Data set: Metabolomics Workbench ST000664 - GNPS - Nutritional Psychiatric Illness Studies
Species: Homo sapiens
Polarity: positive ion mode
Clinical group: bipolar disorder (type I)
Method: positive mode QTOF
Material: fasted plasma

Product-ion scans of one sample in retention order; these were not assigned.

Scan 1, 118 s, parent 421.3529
- dominant (> 60 %): 320.198
- major (25–60 %): 319.197 421.356
- minor (5–25 %): 59.063 239.139 281.159 294.287 326.039 338.209 361.230 368.319 368.336 380.215 386.342

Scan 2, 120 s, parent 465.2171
- dominant (> 60 %): 220.123 235.147
- major (25–60 %): 237.162 331.141 448.350
- minor (5–25 %): 119.087 167.064 197.072 222.136 223.146 224.172 299.122 412.330 430.340

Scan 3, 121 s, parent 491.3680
- dominant (> 60 %): 491.371
- minor (5–25 %): 211.129 239.164 297.242
- trace (≤ 5 %): 59.062 149.097 211.057 267.052 275.195 303.221 433.310 435.214 435.230 474.362

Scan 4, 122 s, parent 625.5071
- dominant (> 60 %): 625.511
- major (25–60 %): 431.312 510.352
- minor (5–25 %): 59.063 184.074 195.036 217.017 237.080 431.105 590.441 608.470 608.510
- trace (≤ 5 %): 567.398 590.481

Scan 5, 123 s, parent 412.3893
- dominant (> 60 %): 59.063 412.390
- minor (5–25 %): 100.112 217.014 218.021 232.986 293.005 377.303 395.205
- trace (≤ 5 %): 60.017 89.058 148.894 352.034

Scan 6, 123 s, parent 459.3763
- dominant (> 60 %): 459.379
- major (25–60 %): 59.063
- minor (5–25 %): 371.171 401.188 406.324
- trace (≤ 5 %): 217.018 319.186

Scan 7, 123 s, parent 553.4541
- dominant (> 60 %): 553.447
- minor (5–25 %): 59.065 116.964 143.069 351.168 518.381 518.407 536.416
- trace (≤ 5 %): 278.218 499.452 536.295

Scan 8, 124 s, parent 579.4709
- dominant (> 60 %): 579.477
- major (25–60 %): 561.483
- minor (5–25 %): 59.062 355.211 441.354 561.373
- trace (≤ 5 %): 104.104 147.115 195.047 217.016 419.350 433.368

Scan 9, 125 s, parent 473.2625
- dominant (> 60 %): 473.264
- major (25–60 %): 279.091
- minor (5–25 %): 59.062 195.032
- trace (≤ 5 %): 59.071 237.090 309.179 392.361

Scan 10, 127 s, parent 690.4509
- dominant (> 60 %): 259.168 630.305 690.454
- major (25–60 %): 527.203
- minor (5–25 %): 262.084 267.122 496.339 543.303 599.349 617.372 637.406 655.424
- trace (≤ 5 %): 532.325 599.371

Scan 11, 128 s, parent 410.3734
- dominant (> 60 %): 410.373
- major (25–60 %): 59.063
- minor (5–25 %): 149.024 393.226
- trace (≤ 5 %): 71.087 113.131 167.036 261.148 279.169 375.239 393.197

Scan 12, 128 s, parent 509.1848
- dominant (> 60 %): 509.185
- major (25–60 %): 453.120
- minor (5–25 %): 104.106 223.052 397.053
- trace (≤ 5 %): 105.111 129.016 159.078 184.077 205.042 241.057 279.112 321.028 448.998

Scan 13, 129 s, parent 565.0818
- dominant (> 60 %): 371.052
- major (25–60 %): 195.036
- minor (5–25 %): 116.969 310.996 329.009 565.088
- trace (≤ 5 %): 268.945 268.960 353.044 529.426 530.428 547.439 548.437

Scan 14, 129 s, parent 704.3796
- dominant (> 60 %): 510.354
- minor (5–25 %): 184.075 195.036 492.353 704.381
- trace (≤ 5 %): 104.107 116.971 492.325 554.266 687.472

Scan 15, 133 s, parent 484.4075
- dominant (> 60 %): 484.408
- major (25–60 %): 285.180 467.380
- minor (5–25 %): 89.059 133.087 283.171 284.179 431.356 449.356
- trace (≤ 5 %): 177.122 178.112 179.121 222.142 467.142

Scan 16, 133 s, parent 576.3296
- dominant (> 60 %): 531.272 576.329
- major (25–60 %): 119.086
- minor (5–25 %): 133.064 263.128 307.116 397.200 411.177
- trace (≤ 5 %): 235.146 295.129 529.572 558.460 559.390 574.485

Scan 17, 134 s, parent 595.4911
- dominant (> 60 %): 559.468 577.481 595.485
- major (25–60 %): 560.474
- minor (5–25 %): 279.237 391.351 405.381 435.343 447.358 535.186 535.305 542.454 560.426 578.476

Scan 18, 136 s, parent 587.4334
- dominant (> 60 %): 282.250 552.467
- major (25–60 %): 195.037 281.248 299.256 317.269 318.273 534.452 570.484
- minor (5–25 %): 263.238 264.243 279.232 300.257 569.413

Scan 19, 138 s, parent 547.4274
- dominant (> 60 %): 488.283 547.434
- major (25–60 %): 342.308 487.289
- minor (5–25 %): 146.981 232.985 341.307 415.318 427.010 433.333 489.223 493.404 529.426
- trace (≤ 5 %): 511.410

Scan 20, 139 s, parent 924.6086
- dominant (> 60 %): 377.327 394.354
- major (25–60 %): 195.122
- minor (5–25 %): 217.019 411.052 412.052 546.364 668.274 668.308 924.603
- trace (≤ 5 %): 411.035 531.270 864.479 864.591

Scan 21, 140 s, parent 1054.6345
- dominant (> 60 %): 524.369
- minor (5–25 %): 184.074 1054.635
- trace (≤ 5 %): 506.373 798.377

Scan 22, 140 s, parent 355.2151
- dominant (> 60 %): 295.194
- minor (5–25 %): 313.204 355.218
- trace (≤ 5 %): 98.977 245.212 296.199

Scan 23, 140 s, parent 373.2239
- dominant (> 60 %): 295.194
- major (25–60 %): 264.240
- minor (5–25 %): 95.092 246.231 261.068 313.197 338.269 355.207 355.290 356.290 373.225
- trace (≤ 5 %): 97.104 124.122 356.121

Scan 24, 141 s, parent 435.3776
- dominant (> 60 %): 435.376
- major (25–60 %): 59.063
- minor (5–25 %): 95.087 136.930 195.034 265.223 291.229 295.190 377.187 389.343 399.318 417.327
- trace (≤ 5 %): 400.325 417.360

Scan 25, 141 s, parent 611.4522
- dominant (> 60 %): 295.195 551.432
- major (25–60 %): 576.468 611.444
- minor (5–25 %): 279.233 280.236 313.206 355.215 404.359 558.468 594.472
- trace (≤ 5 %): 403.348 491.230 540.438

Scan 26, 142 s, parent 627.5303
- dominant (> 60 %): 627.527
- minor (5–25 %): 59.063
- trace (≤ 5 %): 97.077 277.214 311.180 371.254 433.392 556.451 569.415 574.478 610.218 610.483 625.549

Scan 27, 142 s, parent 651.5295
- dominant (> 60 %): 651.526
- minor (5–25 %): 59.063 184.073
- trace (≤ 5 %): 185.076 354.226 355.274 395.075 415.213 489.227 531.273 591.384 593.460 593.494 607.378

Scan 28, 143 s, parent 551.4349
- dominant (> 60 %): 295.194 551.439
- major (25–60 %): 534.292
- minor (5–25 %): 59.063 119.086 120.090 237.167 238.166 313.208 491.213
- trace (≤ 5 %): 129.057 133.065 310.130 491.235

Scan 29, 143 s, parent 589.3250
- dominant (> 60 %): 589.325
- minor (5–25 %): 59.063
- trace (≤ 5 %): 281.245 311.255

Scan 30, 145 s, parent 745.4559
- dominant (> 60 %): 489.222
- major (25–60 %): 745.451
- minor (5–25 %): 232.984 507.240 685.246 685.267
- trace (≤ 5 %): 195.037 259.168 427.013 489.315 649.393 684.251 685.220 710.410

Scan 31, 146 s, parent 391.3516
- dominant (> 60 %): 391.357
- major (25–60 %): 59.063 149.023
- minor (5–25 %): 116.972 121.027 167.038 195.030 195.040 196.041 197.042 279.153 295.196
- trace (≤ 5 %): 57.071 214.949

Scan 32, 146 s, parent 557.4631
- dominant (> 60 %): 557.457
- minor (5–25 %): 357.062 522.422 539.445 540.442
- trace (≤ 5 %): 133.085 195.040 301.205 371.221 372.227 395.303 498.297 504.431 540.189

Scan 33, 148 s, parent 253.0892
- dominant (> 60 %): 116.968 195.037
- major (25–60 %): 59.064
- minor (5–25 %): 134.979 253.092
- trace (≤ 5 %): 88.938 114.952 152.990

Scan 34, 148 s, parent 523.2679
- dominant (> 60 %): 523.261
- major (25–60 %): 59.062 184.070 403.216 505.425
- minor (5–25 %): 195.040 463.220 469.406 487.397 492.306 506.353
- trace (≤ 5 %): 104.105 133.097 184.059

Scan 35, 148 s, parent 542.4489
- dominant (> 60 %): 542.448
- minor (5–25 %): 327.202 328.203 329.204 471.424 525.422
- trace (≤ 5 %): 89.061 133.085 134.090 177.112 489.414 507.433 507.481 525.440

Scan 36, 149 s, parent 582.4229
- dominant (> 60 %): 524.368
- minor (5–25 %): 184.074 506.359 582.422
- trace (≤ 5 %): 104.108

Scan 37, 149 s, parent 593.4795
- dominant (> 60 %): 593.474
- major (25–60 %): 558.456
- minor (5–25 %): 279.231 403.356 522.445 539.435 540.451 557.456 575.470 576.466
- trace (≤ 5 %): 155.105 280.207 435.390 443.346

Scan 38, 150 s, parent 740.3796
- dominant (> 60 %): 546.351
- minor (5–25 %): 487.277 740.383
- trace (≤ 5 %): 104.110 544.592

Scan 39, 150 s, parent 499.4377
- dominant (> 60 %): 217.018 499.437
- minor (5–25 %): 59.064 135.096 283.180 284.178 285.174 286.195 321.203 372.967 379.252 439.296
- trace (≤ 5 %): 195.033 379.151

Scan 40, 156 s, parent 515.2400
- dominant (> 60 %): 515.240
- major (25–60 %): 232.983
- trace (≤ 5 %): 146.869 148.890 195.032 217.016 250.990 265.180 321.212 395.113 409.241 444.401 480.424 498.425

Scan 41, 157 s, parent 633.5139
- dominant (> 60 %): 633.516
- minor (5–25 %): 59.063 353.200
- trace (≤ 5 %): 355.215 439.318 511.304 515.226 515.236 548.366 573.290 573.378 615.424 631.401 631.490

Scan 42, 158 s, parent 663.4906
- dominant (> 60 %): 321.210 603.461
- minor (5–25 %): 339.221 381.235
- trace (≤ 5 %): 184.073 322.205 322.223 380.240 381.263 469.233 495.271 603.254 604.464 625.440

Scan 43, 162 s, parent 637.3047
- dominant (> 60 %): 581.240 637.301
- minor (5–25 %): 337.024 393.085 469.116 525.178
- trace (≤ 5 %): 239.047 635.258

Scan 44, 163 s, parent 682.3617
- dominant (> 60 %): 682.357
- minor (5–25 %): 581.239 637.301
- trace (≤ 5 %): 184.075 337.026 525.178 597.455 619.428 622.341 637.347 659.278 680.190

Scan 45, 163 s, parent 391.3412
- dominant (> 60 %): 149.024 195.122
- major (25–60 %): 133.086
- minor (5–25 %): 81.074 89.059 116.968 196.021 196.040 197.045 251.046 283.156 314.277 331.276 374.194

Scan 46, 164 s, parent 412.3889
- dominant (> 60 %): 59.063 412.390
- major (25–60 %): 217.020 218.023 232.980 353.263
- minor (5–25 %): 292.996 354.286
- trace (≤ 5 %): 100.113 111.114 293.009 352.030

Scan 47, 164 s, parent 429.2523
- dominant (> 60 %): 295.194 429.250
- minor (5–25 %): 313.206 369.230
- trace (≤ 5 %): 173.012 195.035 309.209 351.219 371.056 411.237 411.356

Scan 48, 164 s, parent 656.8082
- dominant (> 60 %): 639.307
- major (25–60 %): 583.241 637.301
- minor (5–25 %): 527.184 581.240 582.242 584.246 640.311 656.803
- trace (≤ 5 %): 337.023 525.181 526.181 638.306 654.328

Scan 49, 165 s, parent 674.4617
- dominant (> 60 %): 545.309 674.456
- major (25–60 %): 267.122 323.184 489.245 527.297 601.367
- minor (5–25 %): 415.172 433.183 471.236 583.365 639.419 657.426
- trace (≤ 5 %): 379.247

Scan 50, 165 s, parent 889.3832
- dominant (> 60 %): 253.089
- major (25–60 %): 195.036 695.356 889.386
- minor (5–25 %): 59.063
- trace (≤ 5 %): 559.366 831.343

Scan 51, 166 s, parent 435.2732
- dominant (> 60 %): 353.265
- major (25–60 %): 375.251
- minor (5–25 %): 104.994 301.209
- trace (≤ 5 %): 137.024 195.030 239.146 314.980 399.356 417.334 417.383

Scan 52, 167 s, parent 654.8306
- dominant (> 60 %): 637.303
- major (25–60 %): 581.242 638.307
- minor (5–25 %): 337.023 393.085 525.179 582.246
- trace (≤ 5 %): 469.115 526.182

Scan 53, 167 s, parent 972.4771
- dominant (> 60 %): 637.302
- minor (5–25 %): 581.242 654.330 972.476
- trace (≤ 5 %): 525.177 635.241

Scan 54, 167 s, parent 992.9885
- dominant (> 60 %): 637.307 695.351
- major (25–60 %): 654.333 660.289 661.290
- minor (5–25 %): 581.246 659.302 661.441 662.284 662.482 662.558
- trace (≤ 5 %): 654.316 659.274 661.330

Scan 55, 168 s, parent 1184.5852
- dominant (> 60 %): 531.274
- major (25–60 %): 1184.588
- minor (5–25 %): 548.304 637.302 854.318
- trace (≤ 5 %): 119.086 307.116 397.193 397.212 411.176 654.331 660.286 853.304 854.513

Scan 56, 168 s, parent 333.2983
- dominant (> 60 %): 315.279
- minor (5–25 %): 57.072 58.077 239.236 240.238 241.242 259.249 313.277
- trace (≤ 5 %): 71.087 72.092 95.086 109.103 123.115 124.120

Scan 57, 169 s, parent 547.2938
- dominant (> 60 %): 217.018
- minor (5–25 %): 353.263 529.427 547.296
- trace (≤ 5 %): 295.193 429.244 429.268 487.303 488.270 488.286

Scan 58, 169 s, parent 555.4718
- dominant (> 60 %): 555.467
- major (25–60 %): 451.235 497.276
- minor (5–25 %): 59.063 281.040 355.073 356.071 371.100 372.100 377.196 435.259 441.204 538.413
- trace (≤ 5 %): 207.034

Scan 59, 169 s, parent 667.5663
- dominant (> 60 %): 337.291
- minor (5–25 %): 581.237 667.562
- trace (≤ 5 %): 184.074 336.291 337.228 393.086 469.119 473.365 525.176 637.316

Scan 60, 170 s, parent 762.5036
- dominant (> 60 %): 432.226 762.501
- minor (5–25 %): 295.195 369.227 699.514 700.511
- trace (≤ 5 %): 313.206 387.243 429.247 431.252 450.236 607.446 625.452 626.484
